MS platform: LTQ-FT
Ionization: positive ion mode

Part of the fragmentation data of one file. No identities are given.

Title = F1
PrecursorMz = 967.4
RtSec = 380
m/e, intensity
769.6, 42
837.8, 20
958.8, 59
967.4, 100

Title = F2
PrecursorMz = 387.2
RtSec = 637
m/e, intensity
196.1, 11
213.1, 100
232.1, 12

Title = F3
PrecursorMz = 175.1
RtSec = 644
m/e, intensity
59.8, 52
69.9, 6
112.0, 6
114.0, 5
116.0, 56
130.1, 37
140.0, 3
157.0, 75
158.1, 100

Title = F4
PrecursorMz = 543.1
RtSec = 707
m/e, intensity
363.2, 2
381.1, 100

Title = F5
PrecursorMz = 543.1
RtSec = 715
m/e, intensity
363.1, 22
381.1, 100

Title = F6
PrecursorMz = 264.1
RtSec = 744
m/e, intensity
174.0, 3
200.1, 10
218.1, 3
228.0, 21
246.0, 100

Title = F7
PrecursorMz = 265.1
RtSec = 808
m/e, intensity
118.9, 91
135.9, 100
248.1, 10

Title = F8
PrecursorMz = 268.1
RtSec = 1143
m/e, intensity
135.9, 100

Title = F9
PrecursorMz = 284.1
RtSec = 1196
m/e, intensity
152.0, 100

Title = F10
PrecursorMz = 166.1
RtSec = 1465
m/e, intensity
120.0, 100
149.0, 5

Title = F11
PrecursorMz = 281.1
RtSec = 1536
m/e, intensity
105.9, 6
132.9, 3
134.0, 2
134.9, 18
150.0, 15
150.9, 8
151.9, 100
263.1, 2
264.1, 9

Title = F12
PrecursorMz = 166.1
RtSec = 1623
m/e, intensity
120.0, 100
149.0, 5

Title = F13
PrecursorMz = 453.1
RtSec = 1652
m/e, intensity
139.0, 6
151.0, 2
165.0, 3
273.1, 9
283.1, 6
291.1, 100
301.1, 26
315.1, 4
333.1, 4
357.2, 3
417.2, 8
435.1, 7

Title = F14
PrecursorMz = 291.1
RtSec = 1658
m/e, intensity
122.9, 100
139.0, 97
147.0, 7
151.0, 28
165.0, 43
168.9, 2
273.0, 33

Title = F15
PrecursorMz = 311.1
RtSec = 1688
m/e, intensity
136.0, 8
165.1, 21
182.0, 100
293.1, 2
294.1, 8

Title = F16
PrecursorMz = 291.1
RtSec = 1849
m/e, intensity
122.9, 100
138.9, 97
147.0, 6
151.0, 28
165.0, 50
273.0, 23

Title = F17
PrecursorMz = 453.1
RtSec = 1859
m/e, intensity
139.0, 6
165.0, 3
273.0, 5
277.1, 3
283.1, 7
291.0, 100
301.1, 28
315.1, 4
333.0, 2
357.1, 3
399.1, 2
417.1, 7
435.1, 5

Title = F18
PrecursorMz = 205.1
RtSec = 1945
m/e, intensity
188.0, 100

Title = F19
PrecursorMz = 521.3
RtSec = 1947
m/e, intensity
244.1, 4
261.2, 100

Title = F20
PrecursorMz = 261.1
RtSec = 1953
m/e, intensity
86.0, 23
132.0, 100
198.0, 5
243.1, 5
244.1, 26

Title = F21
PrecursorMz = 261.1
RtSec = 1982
m/e, intensity
85.9, 24
132.0, 100
198.1, 5
243.0, 7
244.1, 28

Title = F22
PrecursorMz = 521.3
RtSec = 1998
m/e, intensity
244.2, 6
261.1, 100

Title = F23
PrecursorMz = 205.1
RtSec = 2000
m/e, intensity
188.0, 100

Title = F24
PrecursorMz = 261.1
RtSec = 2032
m/e, intensity
86.0, 24
132.0, 100
198.0, 5
243.1, 5
244.1, 27

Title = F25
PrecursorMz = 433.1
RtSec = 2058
m/e, intensity
126.9, 100
144.9, 4
162.9, 5
271.1, 36
288.9, 6
307.1, 6

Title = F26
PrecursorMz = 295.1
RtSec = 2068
m/e, intensity
120.1, 20
166.0, 100
277.1, 2
278.1, 7

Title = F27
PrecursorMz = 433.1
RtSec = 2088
m/e, intensity
126.9, 100
144.9, 4
162.9, 6
271.0, 11
289.0, 6
303.1, 7
304.2, 18
306.9, 7
415.0, 3

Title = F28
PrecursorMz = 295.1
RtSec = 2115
m/e, intensity
120.1, 19
166.0, 100
278.2, 7

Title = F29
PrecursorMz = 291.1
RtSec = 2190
m/e, intensity
123.0, 100
139.0, 96
147.0, 6
150.9, 26
165.0, 41
169.0, 2
273.1, 19

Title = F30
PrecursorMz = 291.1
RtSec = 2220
m/e, intensity
123.0, 100
138.9, 95
146.9, 7
151.0, 29
165.0, 44
169.0, 2
273.0, 20

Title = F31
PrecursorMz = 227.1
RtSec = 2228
m/e, intensity
85.0, 9
167.1, 5
191.1, 41
209.1, 100

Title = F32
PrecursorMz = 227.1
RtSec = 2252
m/e, intensity
84.9, 9
145.0, 2
167.1, 5
191.0, 43
209.1, 100

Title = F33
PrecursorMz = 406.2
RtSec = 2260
m/e, intensity
191.1, 3
209.1, 4
227.1, 100
388.3, 8
388.9, 9

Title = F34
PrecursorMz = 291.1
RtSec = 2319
m/e, intensity
122.9, 100
138.9, 94
147.0, 6
150.9, 25
165.0, 48
169.1, 2
273.0, 28

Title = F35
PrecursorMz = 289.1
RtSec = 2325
m/e, intensity
120.9, 5
243.1, 3
271.0, 100

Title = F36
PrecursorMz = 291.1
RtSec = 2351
m/e, intensity
122.9, 100
138.9, 98
146.9, 6
151.0, 24
165.0, 45
273.1, 20

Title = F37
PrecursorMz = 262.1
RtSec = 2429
m/e, intensity
86.0, 11
132.1, 57
216.0, 46
244.0, 100

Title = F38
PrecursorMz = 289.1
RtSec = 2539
m/e, intensity
152.9, 50
195.0, 10
243.1, 49
271.1, 100

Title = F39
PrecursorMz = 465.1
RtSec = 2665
m/e, intensity
303.1, 100

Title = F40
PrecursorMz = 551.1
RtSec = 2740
m/e, intensity
303.1, 100
533.1, 3

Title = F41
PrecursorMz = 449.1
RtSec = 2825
m/e, intensity
287.1, 100

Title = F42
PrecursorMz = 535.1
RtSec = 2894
m/e, intensity
287.1, 100
329.1, 2
517.0, 3

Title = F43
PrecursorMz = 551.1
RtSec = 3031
m/e, intensity
179.0, 3
195.0, 5
303.1, 100
327.1, 7
345.1, 18
369.2, 6
383.1, 6
401.1, 3
411.2, 9
515.0, 19
533.1, 43

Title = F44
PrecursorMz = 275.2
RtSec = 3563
m/e, intensity
90.9, 7
105.0, 13
119.0, 12
131.0, 11
133.0, 23
145.0, 24
147.1, 28
149.0, 6
157.1, 7
159.1, 26
161.1, 19
171.1, 7
173.1, 23
183.1, 6
187.1, 6
197.1, 13
211.2, 6
215.2, 6
229.1, 19
239.2, 43
247.2, 12
257.2, 100

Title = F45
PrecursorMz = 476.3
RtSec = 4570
m/e, intensity
243.3, 3
261.3, 5
335.3, 73
415.3, 9
458.2, 100

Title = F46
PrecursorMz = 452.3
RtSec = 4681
m/e, intensity
184.1, 2
311.3, 80
391.0, 6
434.1, 100

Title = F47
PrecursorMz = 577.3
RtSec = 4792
m/e, intensity
243.2, 16
261.3, 14
299.2, 4
317.2, 26
335.3, 100
415.3, 15
423.4, 3
559.2, 59

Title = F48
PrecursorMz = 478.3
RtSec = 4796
m/e, intensity
337.3, 100
460.2, 5

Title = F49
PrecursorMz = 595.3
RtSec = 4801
m/e, intensity
243.2, 3
261.2, 3
317.2, 4
335.3, 100
559.3, 7
577.1, 23

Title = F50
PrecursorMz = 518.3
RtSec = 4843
m/e, intensity
184.0, 100
500.4, 52

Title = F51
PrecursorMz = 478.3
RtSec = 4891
m/e, intensity
245.2, 2
263.3, 4
306.4, 2
337.3, 76
417.2, 4
460.2, 100

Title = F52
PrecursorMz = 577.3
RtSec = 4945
m/e, intensity
243.2, 16
261.2, 13
299.2, 4
317.3, 22
335.3, 100
415.2, 13
423.3, 6
559.2, 56

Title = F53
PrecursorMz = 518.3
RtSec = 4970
m/e, intensity
184.0, 40
500.3, 100

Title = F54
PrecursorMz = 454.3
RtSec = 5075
m/e, intensity
313.3, 100
436.2, 4

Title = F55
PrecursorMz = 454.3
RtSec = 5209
m/e, intensity
313.4, 71
393.1, 4
436.2, 100

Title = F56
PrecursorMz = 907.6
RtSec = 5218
m/e, intensity
313.3, 24
393.2, 2
436.2, 18
454.2, 100
889.1, 2

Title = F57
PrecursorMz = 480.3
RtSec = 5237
m/e, intensity
339.3, 100
462.2, 4

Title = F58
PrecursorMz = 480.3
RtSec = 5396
m/e, intensity
339.4, 69
419.2, 6
462.2, 100

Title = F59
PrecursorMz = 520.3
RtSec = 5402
m/e, intensity
184.0, 100
502.4, 55

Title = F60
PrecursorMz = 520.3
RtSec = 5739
m/e, intensity
184.0, 38
502.4, 100
